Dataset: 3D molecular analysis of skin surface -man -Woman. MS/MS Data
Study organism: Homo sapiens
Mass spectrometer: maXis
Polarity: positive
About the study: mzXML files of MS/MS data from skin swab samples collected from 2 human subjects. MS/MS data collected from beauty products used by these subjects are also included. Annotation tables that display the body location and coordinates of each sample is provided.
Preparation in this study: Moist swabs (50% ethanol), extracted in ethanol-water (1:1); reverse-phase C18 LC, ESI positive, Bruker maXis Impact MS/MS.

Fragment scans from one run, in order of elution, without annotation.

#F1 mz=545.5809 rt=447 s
(532.973, 999)
(224.801, 846)
(526.993, 830)
(210.108, 753)
(504.816, 722)
(245.904, 692)
(113.016, 676)
(333.146, 661)
(420.874, 661)
(432.891, 661)
(314.277, 631)
(507.507, 631)
(270.974, 615)
(459.280, 600)
(530.983, 600)
(543.051, 600)
(342.023, 584)
(357.059, 584)

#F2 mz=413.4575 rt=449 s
(395.351, 999)
(305.249, 846)
(411.101, 666)
(220.942, 638)
(251.089, 638)
(371.167, 569)
(411.293, 555)
(276.927, 541)
(334.920, 541)
(323.261, 472)
(367.717, 430)
(345.886, 416)
(387.192, 402)
(411.339, 402)
(187.092, 375)
(202.061, 375)
(353.256, 375)
(320.848, 333)

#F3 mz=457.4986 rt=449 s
(455.330, 999)
(288.067, 670)
(377.222, 647)
(417.268, 602)
(175.076, 568)
(313.202, 568)
(455.429, 522)
(184.886, 500)
(122.104, 488)
(362.183, 466)
(340.971, 454)
(217.122, 397)
(171.095, 386)
(429.292, 386)
(448.824, 386)
(165.209, 375)
(307.967, 375)
(226.951, 363)

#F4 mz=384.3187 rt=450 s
(368.279, 999)
(350.419, 869)
(273.072, 851)
(289.927, 851)
(272.064, 759)
(369.394, 740)
(382.383, 666)
(211.162, 629)
(228.076, 629)
(368.378, 629)
(368.416, 629)
(174.025, 610)
(382.285, 610)
(382.340, 592)
(338.345, 537)
(339.371, 537)
(382.220, 537)
(315.004, 518)

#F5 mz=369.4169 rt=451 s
(193.084, 999)
(247.007, 816)
(105.066, 782)
(258.112, 766)
(275.073, 766)
(282.184, 749)
(303.330, 633)
(292.205, 533)
(295.285, 483)
(308.991, 416)
(340.027, 333)
(360.987, 133)

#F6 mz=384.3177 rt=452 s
(368.385, 999)
(362.199, 635)
(325.208, 614)
(344.183, 593)
(368.413, 541)
(382.305, 510)
(203.178, 458)
(382.263, 427)
(338.324, 385)
(299.000, 364)
(272.072, 343)
(313.210, 343)
(247.740, 333)
(302.932, 333)
(352.289, 291)
(338.386, 281)
(248.900, 271)
(319.897, 271)

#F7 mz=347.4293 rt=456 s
(151.094, 999)
(303.146, 611)
(111.112, 517)
(233.086, 482)
(277.053, 482)
(294.933, 435)
(256.035, 423)
(345.147, 423)
(307.259, 400)
(317.166, 388)
(327.152, 341)
(253.251, 329)
(119.922, 165)
(288.040, 71)

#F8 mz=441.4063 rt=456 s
(359.024, 999)
(241.200, 769)
(438.310, 666)
(254.967, 505)
(285.099, 471)
(377.157, 459)
(291.155, 436)
(423.352, 402)
(154.962, 379)
(231.936, 379)
(347.272, 367)
(439.309, 367)
(425.356, 356)
(397.221, 345)
(355.864, 322)
(395.245, 322)
(341.968, 310)
(424.314, 298)

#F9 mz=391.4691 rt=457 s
(134.999, 999)
(226.879, 981)
(389.274, 963)
(151.038, 763)
(179.229, 727)
(198.177, 672)
(198.227, 672)
(389.106, 672)
(195.116, 654)
(345.942, 599)
(389.156, 599)
(320.862, 581)
(389.247, 581)
(277.915, 563)
(333.273, 545)
(229.865, 527)
(389.204, 527)
(320.948, 490)

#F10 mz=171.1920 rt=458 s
(128.061, 999)
(112.930, 940)
(133.930, 783)
(130.999, 705)
(125.129, 627)
(139.987, 529)
(154.182, 431)

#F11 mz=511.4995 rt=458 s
(508.584, 999)
(508.736, 864)
(336.291, 797)
(142.121, 702)
(509.578, 702)
(500.840, 689)
(501.852, 689)
(446.858, 661)
(466.885, 661)
(468.955, 648)
(508.368, 648)
(240.227, 607)
(509.345, 607)
(466.253, 594)
(508.853, 580)
(344.131, 553)
(500.324, 553)
(153.058, 540)

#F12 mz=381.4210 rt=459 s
(193.948, 999)
(197.793, 856)
(260.275, 842)
(378.793, 742)
(129.985, 671)
(371.796, 585)
(379.211, 571)
(214.987, 485)
(363.316, 485)
(316.012, 443)
(215.139, 428)
(322.150, 386)
(215.054, 371)
(318.979, 314)
(362.880, 314)
(178.139, 300)
(325.286, 300)
(342.122, 285)

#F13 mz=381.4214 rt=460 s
(231.155, 999)
(98.984, 983)
(379.194, 916)
(261.184, 866)
(125.144, 816)
(313.262, 816)
(137.127, 799)
(221.223, 799)
(374.190, 732)
(315.004, 716)
(314.097, 699)
(320.078, 699)
(211.882, 683)
(349.772, 666)
(379.362, 666)
(239.161, 599)
(240.233, 599)
(247.893, 583)

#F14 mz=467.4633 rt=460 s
(463.764, 999)
(465.939, 910)
(176.113, 892)
(464.279, 696)
(465.276, 678)
(399.270, 660)
(170.089, 642)
(429.378, 642)
(465.325, 642)
(135.008, 607)
(398.034, 571)
(427.212, 571)
(465.081, 571)
(432.820, 553)
(465.162, 535)
(363.221, 517)
(228.927, 410)
(426.242, 410)

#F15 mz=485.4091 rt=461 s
(232.124, 999)
(135.001, 888)
(483.366, 856)
(443.315, 841)
(483.445, 824)
(280.898, 777)
(346.060, 745)
(317.244, 698)
(359.427, 698)
(429.366, 698)
(215.951, 682)
(409.171, 682)
(457.721, 666)
(257.071, 650)
(427.208, 650)
(482.378, 650)
(236.920, 634)
(469.343, 634)

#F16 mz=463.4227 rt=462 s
(383.311, 999)
(384.315, 411)
(230.849, 255)
(378.963, 238)
(347.160, 230)
(174.877, 206)
(138.833, 201)
(461.280, 189)
(310.851, 169)
(239.146, 164)
(386.315, 164)
(418.298, 164)
(200.047, 160)
(331.159, 152)
(339.290, 144)
(387.748, 144)
(270.982, 136)
(387.024, 136)

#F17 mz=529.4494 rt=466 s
(239.143, 999)
(401.209, 600)
(450.407, 552)
(207.116, 541)
(211.996, 517)
(393.017, 494)
(414.911, 494)
(328.185, 482)
(265.952, 470)
(369.333, 458)
(397.225, 458)
(142.935, 447)
(487.373, 447)
(206.089, 423)
(220.058, 423)
(513.378, 388)
(527.367, 365)
(152.077, 353)

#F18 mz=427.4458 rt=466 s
(425.287, 999)
(425.337, 801)
(319.250, 426)
(424.847, 404)
(257.196, 331)
(405.745, 316)
(135.005, 272)
(411.352, 272)
(143.081, 264)
(425.401, 257)
(364.011, 250)
(381.792, 242)
(403.336, 242)
(385.233, 235)
(278.094, 213)
(297.900, 206)
(345.927, 198)
(359.035, 198)

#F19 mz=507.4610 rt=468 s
(427.337, 999)
(497.094, 258)
(198.769, 244)
(291.166, 244)
(488.762, 230)
(504.325, 220)
(268.890, 216)
(336.792, 216)
(191.982, 206)
(381.050, 197)
(244.929, 188)
(505.295, 188)
(324.892, 183)
(332.217, 183)
(279.829, 178)
(343.297, 178)
(427.402, 178)
(441.227, 178)

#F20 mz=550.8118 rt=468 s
(298.340, 999)
(471.369, 734)
(191.005, 478)
(293.905, 444)
(487.193, 427)
(124.082, 418)
(518.313, 401)
(404.832, 393)
(449.293, 367)
(270.305, 359)
(492.191, 359)
(508.225, 333)
(383.143, 324)
(408.785, 324)
(530.372, 324)
(528.996, 316)
(527.994, 299)
(459.276, 290)

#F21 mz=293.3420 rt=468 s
(160.131, 999)
(140.109, 215)
(291.230, 164)
(222.109, 142)
(136.066, 139)
(274.209, 133)
(124.109, 123)
(273.215, 117)
(279.207, 117)
(139.150, 114)
(158.958, 104)
(161.129, 104)
(160.081, 101)
(276.226, 92)
(160.895, 63)
(142.126, 47)
(291.182, 47)
(159.847, 44)

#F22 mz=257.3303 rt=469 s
(103.078, 999)
(129.987, 961)
(194.164, 961)
(197.992, 961)
(216.156, 924)
(131.101, 886)
(255.116, 886)
(212.761, 735)
(128.948, 716)
(117.087, 697)
(135.126, 641)
(149.130, 622)
(205.924, 622)
(163.144, 584)
(97.095, 565)
(187.169, 565)
(255.189, 527)
(254.713, 452)

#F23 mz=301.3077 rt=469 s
(258.247, 999)
(299.137, 513)
(259.252, 403)
(299.306, 394)
(171.022, 348)
(295.264, 339)
(132.094, 330)
(192.794, 293)
(240.234, 284)
(138.110, 275)
(135.001, 266)
(149.074, 229)
(244.113, 92)

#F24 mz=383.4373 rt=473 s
(338.340, 999)
(315.005, 708)
(381.299, 610)
(339.345, 584)
(215.186, 495)
(211.240, 434)
(280.252, 425)
(135.112, 407)
(281.272, 398)
(262.991, 371)
(367.855, 371)
(378.367, 354)
(327.198, 345)
(357.901, 327)
(323.255, 318)
(343.216, 230)
(380.817, 221)
(341.188, 106)

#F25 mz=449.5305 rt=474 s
(240.150, 999)
(239.152, 886)
(421.364, 870)
(380.976, 838)
(135.001, 822)
(162.804, 822)
(195.116, 757)
(338.968, 757)
(383.315, 660)
(243.936, 644)
(283.328, 628)
(382.979, 628)
(226.948, 596)
(447.300, 596)
(409.240, 580)
(429.371, 500)
(211.243, 467)
(293.169, 467)

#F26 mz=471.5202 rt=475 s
(281.716, 999)
(286.219, 999)
(453.012, 965)
(429.041, 948)
(304.173, 847)
(284.733, 779)
(332.947, 779)
(200.126, 762)
(241.157, 762)
(441.754, 762)
(210.833, 728)
(438.440, 728)
(185.035, 711)
(337.932, 677)
(353.238, 660)
(267.200, 643)
(291.013, 643)
(368.982, 643)

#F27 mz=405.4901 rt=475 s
(403.352, 999)
(270.977, 958)
(112.024, 937)
(340.222, 916)
(346.853, 916)
(339.293, 874)
(141.162, 812)
(164.923, 791)
(341.247, 771)
(342.984, 771)
(347.179, 771)
(370.938, 729)
(403.236, 729)
(133.080, 708)
(195.981, 708)
(271.986, 708)
(399.286, 708)
(403.080, 708)

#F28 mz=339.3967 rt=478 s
(337.103, 999)
(135.000, 761)
(129.967, 714)
(332.112, 630)
(237.131, 571)
(296.904, 500)
(337.157, 500)
(246.997, 488)
(119.080, 452)
(158.990, 452)
(194.863, 440)
(320.139, 428)
(111.112, 416)
(204.046, 309)
(307.192, 309)
(316.337, 202)

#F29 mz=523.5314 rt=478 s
(521.343, 999)
(499.323, 440)
(195.135, 263)
(454.410, 263)
(143.908, 257)
(520.658, 234)
(280.995, 228)
(504.311, 228)
(173.073, 223)
(453.796, 211)
(317.006, 200)
(253.871, 194)
(271.317, 194)
(453.211, 183)
(223.059, 177)
(489.796, 177)
(412.915, 171)
(314.277, 160)

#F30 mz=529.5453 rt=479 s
(463.803, 999)
(483.349, 999)
(323.219, 955)
(526.370, 955)
(496.828, 910)
(526.504, 910)
(311.286, 866)
(330.178, 866)
(497.773, 799)
(323.938, 755)
(397.820, 733)
(520.622, 689)
(308.886, 644)
(381.291, 644)
(507.225, 644)
(313.978, 622)
(526.271, 600)
(308.243, 555)

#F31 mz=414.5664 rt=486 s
(396.417, 999)
(366.403, 347)
(395.371, 281)
(352.393, 266)
(377.134, 209)
(383.213, 205)
(228.041, 190)
(321.305, 190)
(282.060, 186)
(345.876, 176)
(133.096, 162)
(396.369, 162)
(397.424, 157)
(378.406, 147)
(412.075, 147)
(398.452, 143)
(343.091, 133)
(353.298, 133)

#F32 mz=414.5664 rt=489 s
(396.423, 999)
(280.312, 484)
(399.700, 437)
(219.130, 414)
(366.407, 367)
(378.464, 359)
(191.925, 336)
(379.134, 336)
(394.688, 336)
(378.406, 328)
(191.905, 320)
(198.948, 312)
(352.390, 312)
(367.407, 312)
(341.229, 297)
(386.899, 265)
(398.432, 265)
(297.272, 258)

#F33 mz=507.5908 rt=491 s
(133.083, 999)
(283.175, 930)
(177.112, 584)
(357.337, 465)
(484.263, 352)
(266.166, 339)
(504.329, 339)
(368.871, 314)
(156.980, 302)
(284.173, 302)
(97.097, 295)
(313.313, 295)
(409.357, 295)
(418.156, 289)
(464.433, 276)
(464.391, 270)
(221.136, 258)
(226.948, 258)

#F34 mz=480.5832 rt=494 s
(463.396, 999)
(464.414, 351)
(150.033, 324)
(162.878, 317)
(419.368, 304)
(397.329, 290)
(416.283, 283)
(239.137, 277)
(343.914, 277)
(357.319, 277)
(392.907, 277)
(289.318, 263)
(421.153, 257)
(442.336, 250)
(398.325, 243)
(299.117, 230)
(236.924, 223)
(293.207, 223)

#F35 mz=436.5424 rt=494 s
(419.373, 999)
(420.372, 953)
(419.419, 395)
(177.113, 356)
(371.153, 349)
(177.073, 341)
(279.214, 325)
(421.381, 310)
(317.996, 287)
(394.198, 287)
(175.098, 271)
(195.114, 256)
(265.035, 256)
(366.857, 256)
(177.911, 209)
(285.093, 194)
(434.238, 194)
(403.820, 186)

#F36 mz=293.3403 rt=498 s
(160.131, 999)
(142.118, 522)
(161.137, 464)
(226.947, 398)
(124.111, 305)
(250.179, 217)
(273.211, 203)
(197.186, 181)
(291.226, 177)
(253.957, 172)
(234.187, 164)
(206.930, 146)
(225.105, 141)
(291.264, 124)

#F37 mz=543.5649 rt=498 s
(270.972, 999)
(388.893, 782)
(531.331, 782)
(398.248, 724)
(458.935, 710)
(432.875, 695)
(235.950, 666)
(524.336, 652)
(541.364, 637)
(232.157, 623)
(458.168, 550)
(541.854, 550)
(272.968, 536)
(338.016, 536)
(487.307, 521)
(541.290, 492)
(303.967, 478)
(477.269, 420)

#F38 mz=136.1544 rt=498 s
(121.086, 999)
(107.070, 521)
(99.087, 485)
(134.096, 404)
(136.157, 367)
(106.062, 360)
(104.048, 331)
(83.977, 316)
(122.084, 294)
(134.078, 279)
(93.057, 272)
(120.079, 272)
(86.103, 235)
(119.052, 235)
(120.907, 125)

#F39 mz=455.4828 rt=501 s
(452.789, 999)
(453.407, 888)
(331.058, 796)
(386.950, 759)
(439.345, 703)
(437.229, 666)
(330.023, 555)
(389.157, 537)
(272.334, 518)
(417.335, 518)
(391.173, 500)
(275.892, 426)
(374.730, 370)
(296.898, 296)
(385.234, 278)
(340.751, 259)

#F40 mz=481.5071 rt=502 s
(479.968, 999)
(364.889, 884)
(204.869, 807)
(228.119, 787)
(411.118, 787)
(216.920, 768)
(360.349, 768)
(420.920, 768)
(185.889, 710)
(327.217, 710)
(479.717, 692)
(324.724, 672)
(355.028, 672)
(477.927, 595)
(392.071, 576)
(184.065, 538)
(296.901, 538)
(438.186, 538)

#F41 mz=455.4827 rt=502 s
(412.976, 999)
(137.011, 950)
(298.931, 852)
(127.145, 737)
(423.266, 720)
(453.235, 704)
(387.165, 622)
(217.108, 590)
(319.816, 540)
(342.767, 524)
(450.741, 508)
(422.027, 442)
(341.894, 393)
(342.123, 377)
(388.921, 311)
(402.741, 278)

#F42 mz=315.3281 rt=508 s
(257.904, 999)
(313.207, 941)
(245.056, 882)
(261.084, 725)
(264.251, 313)
(266.871, 118)

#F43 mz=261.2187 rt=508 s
(195.964, 999)
(135.001, 923)
(223.285, 905)
(101.954, 848)
(259.075, 697)
(217.002, 509)
(230.007, 339)

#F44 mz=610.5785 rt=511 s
(576.383, 999)
(270.976, 558)
(135.000, 394)
(610.577, 394)
(474.941, 376)
(301.952, 359)
(526.263, 323)
(607.516, 311)
(472.898, 294)
(576.885, 294)
(233.238, 288)
(539.838, 288)
(252.874, 276)
(577.380, 276)
(608.583, 276)
(393.341, 270)
(577.878, 270)
(389.098, 264)

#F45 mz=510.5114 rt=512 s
(508.582, 999)
(508.366, 560)
(507.306, 326)
(320.674, 270)
(183.997, 265)
(309.994, 234)
(467.350, 229)
(507.870, 229)
(508.261, 224)
(453.343, 219)
(507.812, 219)
(467.397, 214)
(499.849, 214)
(508.322, 214)
(202.988, 204)
(314.994, 199)
(404.812, 194)
(499.355, 189)

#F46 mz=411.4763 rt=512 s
(257.193, 999)
(350.990, 999)
(409.377, 847)
(275.925, 796)
(228.970, 728)
(344.862, 694)
(369.188, 694)
(181.021, 626)
(318.685, 626)
(409.325, 626)
(270.979, 609)
(396.417, 609)
(225.879, 542)
(409.212, 542)
(269.119, 474)
(169.081, 169)

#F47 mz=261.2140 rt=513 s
(259.101, 999)
(259.076, 799)
(86.886, 709)

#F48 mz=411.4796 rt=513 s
(409.200, 999)
(154.180, 928)
(292.273, 785)
(366.650, 785)
(298.927, 749)
(380.736, 731)
(226.951, 714)
(338.338, 696)
(331.720, 678)
(243.033, 660)
(366.684, 660)
(391.220, 642)
(353.264, 624)
(221.193, 589)
(343.913, 589)
(396.413, 589)
(275.010, 571)
(241.843, 553)

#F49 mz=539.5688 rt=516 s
(270.978, 999)
(272.695, 969)
(404.091, 925)
(328.978, 820)
(173.073, 716)
(361.025, 656)
(450.879, 656)
(491.943, 656)
(537.597, 626)
(501.410, 597)
(536.605, 597)
(346.245, 582)
(249.842, 567)
(443.826, 552)
(537.251, 552)
(321.168, 537)
(481.050, 537)
(498.168, 537)

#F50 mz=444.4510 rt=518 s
(174.085, 999)
(307.677, 894)
(334.025, 757)
(442.247, 712)
(305.152, 696)
(375.196, 666)
(409.356, 666)
(441.762, 666)
(441.273, 651)
(226.954, 515)
(295.883, 515)
(442.210, 500)
(442.356, 500)
(387.125, 469)
(405.288, 424)
(441.202, 409)
(441.344, 409)
(134.998, 363)

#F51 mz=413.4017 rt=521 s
(411.342, 999)
(351.128, 115)
(411.251, 102)
(354.308, 95)
(387.067, 93)
(364.869, 90)
(201.155, 88)
(159.126, 83)
(376.357, 75)
(343.817, 74)
(155.080, 72)
(316.957, 72)
(105.066, 70)
(397.425, 70)
(371.183, 65)
(366.410, 63)
(390.689, 63)
(395.399, 59)

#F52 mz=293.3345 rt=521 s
(160.129, 999)
(171.100, 216)
(273.216, 207)
(123.972, 200)
(162.150, 175)
(143.135, 159)
(161.129, 150)
(133.070, 140)
(235.108, 140)
(99.070, 137)
(164.977, 137)
(226.948, 121)
(158.959, 115)
(143.107, 105)
(236.119, 102)
(161.196, 45)
(94.076, 19)

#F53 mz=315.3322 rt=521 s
(211.891, 999)
(211.136, 979)
(245.290, 832)
(271.202, 832)
(313.210, 832)
(259.043, 791)
(313.340, 749)
(141.086, 729)
(312.988, 708)
(299.058, 687)
(313.372, 666)
(184.889, 645)
(76.918, 479)
(304.079, 416)
(78.977, 250)
(108.021, 125)

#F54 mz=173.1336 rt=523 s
(162.030, 999)
(156.011, 974)
(145.077, 849)
(137.071, 724)

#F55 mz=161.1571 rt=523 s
(146.077, 999)
(146.098, 931)
(147.083, 830)
(121.045, 745)
(126.139, 660)
(132.078, 660)
(147.105, 626)
(145.073, 609)
(106.057, 558)
(131.056, 558)
(126.038, 542)
(121.084, 525)
(116.100, 440)
(131.957, 423)

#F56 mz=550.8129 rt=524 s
(298.344, 999)
(299.355, 589)
(296.322, 497)
(466.142, 270)
(149.093, 259)
(381.287, 259)
(257.988, 248)
(548.345, 232)
(549.133, 232)
(491.352, 227)
(351.926, 221)
(484.780, 221)
(357.228, 216)
(111.041, 211)
(332.260, 211)
(339.107, 211)
(375.084, 211)
(489.286, 200)

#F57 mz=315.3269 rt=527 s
(229.081, 999)
(135.003, 905)
(277.179, 827)
(161.019, 640)
(216.024, 640)
(254.246, 609)
(313.202, 609)
(151.959, 593)
(311.191, 577)
(192.181, 562)
(108.044, 546)
(313.325, 546)
(198.993, 530)
(265.329, 530)
(301.053, 437)
(230.031, 406)
(135.920, 343)
(256.946, 328)

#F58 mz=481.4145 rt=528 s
(478.230, 999)
(228.831, 890)
(270.969, 817)
(458.871, 708)
(439.143, 690)
(243.936, 563)
(414.270, 563)
(437.269, 509)
(96.950, 454)
(479.362, 436)
(315.796, 418)
(321.118, 254)
(471.095, 236)
(413.283, 200)
(307.300, 109)

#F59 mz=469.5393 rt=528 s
(132.886, 999)
(467.289, 939)
(467.243, 919)
(86.070, 899)
(137.029, 819)
(464.055, 799)
(467.322, 779)
(165.030, 759)
(267.030, 719)
(346.786, 719)
(431.293, 719)
(170.985, 700)
(226.947, 700)
(330.391, 700)
(445.424, 639)
(297.055, 620)
(467.529, 620)
(373.144, 599)

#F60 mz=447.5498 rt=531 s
(197.224, 999)
(313.339, 782)
(312.879, 722)
(287.747, 662)
(287.116, 614)
(381.295, 590)
(380.938, 530)
(226.955, 518)
(117.088, 506)
(188.806, 493)
(397.976, 493)
(444.393, 493)
(242.926, 481)
(382.341, 481)
(309.982, 433)
(311.006, 433)
(313.302, 421)
(445.287, 397)
